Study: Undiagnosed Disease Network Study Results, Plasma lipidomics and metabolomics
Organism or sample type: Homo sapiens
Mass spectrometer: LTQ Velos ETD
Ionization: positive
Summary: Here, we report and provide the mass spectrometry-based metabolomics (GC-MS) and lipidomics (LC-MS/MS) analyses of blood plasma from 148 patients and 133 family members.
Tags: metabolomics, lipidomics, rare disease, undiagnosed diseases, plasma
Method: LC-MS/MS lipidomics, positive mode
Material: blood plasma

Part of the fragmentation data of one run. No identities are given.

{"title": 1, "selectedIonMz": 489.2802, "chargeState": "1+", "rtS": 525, "data": {"471.4182": 100, "472.3449": 36, "480.7889": 34, "453.4426": 23, "445.3531": 18, "429.2735": 13, "147.0008": 11, "443.4088": 10, "359.1948": 10, "401.1965": 10}}

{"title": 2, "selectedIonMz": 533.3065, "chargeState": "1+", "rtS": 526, "data": {"515.3868": 100, "497.4169": 22, "524.8286": 17, "473.3693": 13, "516.3091": 11, "501.4311": 9, "475.2955": 8, "403.3519": 7, "483.3941": 7, "445.3755": 6}}

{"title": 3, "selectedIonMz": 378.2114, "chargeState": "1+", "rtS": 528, "data": {"360.3264": 100, "361.2180": 90, "99.0732": 51, "113.0553": 45, "115.0847": 44, "157.1520": 37, "359.4328": 29, "101.1199": 27, "123.1492": 27, "248.1844": 25}}

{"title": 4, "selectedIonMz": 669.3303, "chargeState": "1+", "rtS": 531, "data": {"369.1822": 100, "613.2689": 94, "557.2064": 56, "669.3306": 45, "313.1198": 31, "181.0260": 17, "283.1094": 12, "245.0937": 8, "501.1435": 4, "383.1983": 4}}

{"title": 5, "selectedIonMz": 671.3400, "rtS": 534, "data": {"593.3297": 100, "615.2753": 85, "614.3353": 82, "639.3389": 50, "575.3605": 44, "653.3997": 41, "621.3087": 25, "654.5004": 19, "613.3428": 12, "475.2486": 9}}

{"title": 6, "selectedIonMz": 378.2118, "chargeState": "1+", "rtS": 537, "data": {"361.1725": 100, "360.3419": 85, "99.0468": 60, "115.0851": 41, "157.1066": 40, "248.1072": 39, "97.0292": 37, "343.1976": 36, "113.0851": 36, "111.1063": 27}}

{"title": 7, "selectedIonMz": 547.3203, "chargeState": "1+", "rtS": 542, "data": {"488.2824": 100, "487.2786": 94, "104.1067": 65, "146.9817": 16, "105.1100": 9, "341.3039": 6, "342.3077": 5}}

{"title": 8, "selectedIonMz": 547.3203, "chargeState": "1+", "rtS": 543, "data": {"487.3622": 100, "488.3531": 52, "529.5086": 24, "530.4529": 6, "528.7223": 6, "433.4569": 4, "489.3242": 3, "417.2747": 3, "511.4200": 2, "459.2347": 2}}

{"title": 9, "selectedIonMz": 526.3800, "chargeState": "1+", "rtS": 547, "data": {"184.0732": 100, "104.1067": 39, "185.0768": 34, "526.3765": 21, "186.0775": 20, "105.1100": 11, "508.3667": 10, "507.3637": 7}}

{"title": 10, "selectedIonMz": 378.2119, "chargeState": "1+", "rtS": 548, "data": {"360.2403": 100, "361.2076": 87, "99.0346": 52, "248.1166": 47, "115.0551": 43, "157.0375": 40, "97.1281": 40, "111.1257": 30, "141.0833": 28, "113.1202": 27}}

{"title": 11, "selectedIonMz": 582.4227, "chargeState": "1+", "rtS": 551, "data": {"565.4766": 100, "524.4371": 72, "283.2539": 21, "564.4905": 12, "526.3276": 8, "522.1321": 3, "547.3595": 2, "563.3557": 2}}

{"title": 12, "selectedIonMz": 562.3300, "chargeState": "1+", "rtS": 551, "data": {"104.1067": 100, "503.2523": 44, "562.3236": 15, "447.2185": 5, "506.2916": 3, "543.4780": 2}}

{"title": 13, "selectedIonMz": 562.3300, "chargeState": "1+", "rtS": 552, "data": {"503.2770": 100, "543.4750": 12, "544.4677": 8, "545.2590": 5, "506.3857": 4, "525.4905": 4, "510.9568": 3, "526.5436": 2}}

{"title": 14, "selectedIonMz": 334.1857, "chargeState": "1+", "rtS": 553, "data": {"317.1979": 100, "316.1931": 74, "115.1322": 25, "101.1162": 25, "169.2110": 23, "123.1574": 21, "171.1787": 21, "167.1203": 18, "215.2421": 18, "113.1248": 16}}

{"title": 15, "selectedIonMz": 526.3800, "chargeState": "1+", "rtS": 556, "data": {"184.0732": 100, "104.1067": 49, "185.0769": 42, "526.3771": 32, "186.0777": 27, "105.1100": 14, "508.3659": 14, "283.2630": 2, "258.1099": 2, "298.1263": 2}}

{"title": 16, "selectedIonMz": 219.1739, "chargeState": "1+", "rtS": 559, "data": {"219.1768": 100, "201.1242": 69, "159.0250": 33, "161.0848": 18, "203.1210": 18, "177.1836": 17, "191.2183": 15, "123.1580": 10, "178.0505": 9, "173.2094": 8}}

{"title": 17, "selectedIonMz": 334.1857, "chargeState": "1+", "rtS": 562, "data": {"317.2375": 100, "316.2093": 56, "171.0558": 27, "101.1375": 26, "169.1647": 22, "115.0804": 20, "99.1116": 20, "157.1123": 20, "215.1065": 18, "97.0529": 18}}

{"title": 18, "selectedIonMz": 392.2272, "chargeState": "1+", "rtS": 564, "data": {"375.2009": 100, "374.3254": 87, "373.4618": 39, "279.1461": 30, "113.0335": 28, "195.1028": 25, "357.1809": 25, "280.1821": 22, "149.1255": 20, "99.1339": 20}}

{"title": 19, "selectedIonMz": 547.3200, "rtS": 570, "data": {"529.4642": 100, "530.3442": 39, "487.3747": 38, "528.5911": 25, "417.3640": 18, "459.2903": 16, "488.3098": 13, "489.2989": 13, "511.3451": 12, "503.4568": 8}}

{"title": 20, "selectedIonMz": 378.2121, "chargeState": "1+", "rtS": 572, "data": {"360.2487": 100, "361.2295": 67, "99.0767": 52, "157.1221": 36, "248.2882": 31, "115.1133": 27, "123.0245": 26, "113.1176": 25, "111.1264": 24, "359.3709": 21}}

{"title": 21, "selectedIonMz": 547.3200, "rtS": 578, "data": {"529.4841": 100, "530.3812": 30, "487.3426": 28, "528.5416": 25, "417.3208": 14, "511.4598": 14, "489.2877": 14, "459.3518": 11, "309.2065": 9, "512.3431": 9}}

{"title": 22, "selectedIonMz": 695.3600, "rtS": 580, "data": {"677.6299": 100, "635.3721": 96, "565.4665": 58, "637.5626": 53, "676.9881": 50, "453.3773": 35, "678.6400": 31, "451.3814": 30, "379.3258": 30, "621.5619": 27}}

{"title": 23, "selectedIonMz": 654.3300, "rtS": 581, "data": {"598.2228": 100, "637.3044": 58, "542.1599": 27, "597.2183": 17, "541.1576": 11, "373.1852": 5, "329.0965": 5, "310.2842": 3, "374.1900": 3, "409.0667": 3}}

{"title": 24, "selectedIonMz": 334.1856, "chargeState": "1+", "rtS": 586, "data": {"317.2119": 100, "316.2776": 81, "171.1761": 31, "101.0583": 30, "169.1268": 27, "113.0999": 26, "97.0437": 26, "274.2988": 23, "109.1349": 22, "115.1507": 22}}

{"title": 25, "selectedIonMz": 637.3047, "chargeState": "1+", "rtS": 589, "data": {"637.3045": 100, "581.2416": 30, "393.0858": 12, "525.1796": 11, "184.0733": 4, "337.0233": 3, "449.1484": 2, "469.1183": 2, "356.2184": 1, "147.1167": 1}}

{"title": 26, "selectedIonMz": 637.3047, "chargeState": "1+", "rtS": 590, "data": {"581.3142": 100, "619.4758": 9, "577.4603": 5, "393.2058": 4, "525.3286": 4, "507.4736": 3, "356.2738": 3, "629.1591": 3}}

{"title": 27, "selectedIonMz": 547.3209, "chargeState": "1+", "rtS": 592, "data": {"529.4762": 100, "530.3657": 50, "528.7128": 42, "487.3200": 38, "417.3556": 26, "489.3157": 18, "511.4991": 15, "459.3670": 13, "538.6723": 12, "501.3360": 12}}

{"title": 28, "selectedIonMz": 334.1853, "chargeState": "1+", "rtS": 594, "data": {"317.1873": 100, "316.2495": 79, "101.0360": 41, "169.1458": 35, "97.1007": 33, "167.0974": 26, "171.1712": 25, "299.2524": 21, "149.0598": 20, "99.0464": 20}}

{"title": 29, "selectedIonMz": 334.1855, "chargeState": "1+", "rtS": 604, "data": {"317.1647": 100, "316.2262": 61, "168.9965": 37, "97.1056": 34, "101.0406": 33, "171.0916": 28, "149.0089": 23, "115.1056": 23, "99.1048": 20, "299.1617": 17}}

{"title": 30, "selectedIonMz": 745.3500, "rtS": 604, "data": {"687.2964": 100, "184.0731": 66, "631.2330": 63, "133.0858": 19, "123.0415": 17, "688.2958": 13, "195.0985": 12, "632.2380": 11, "177.1129": 10, "387.1492": 9}}
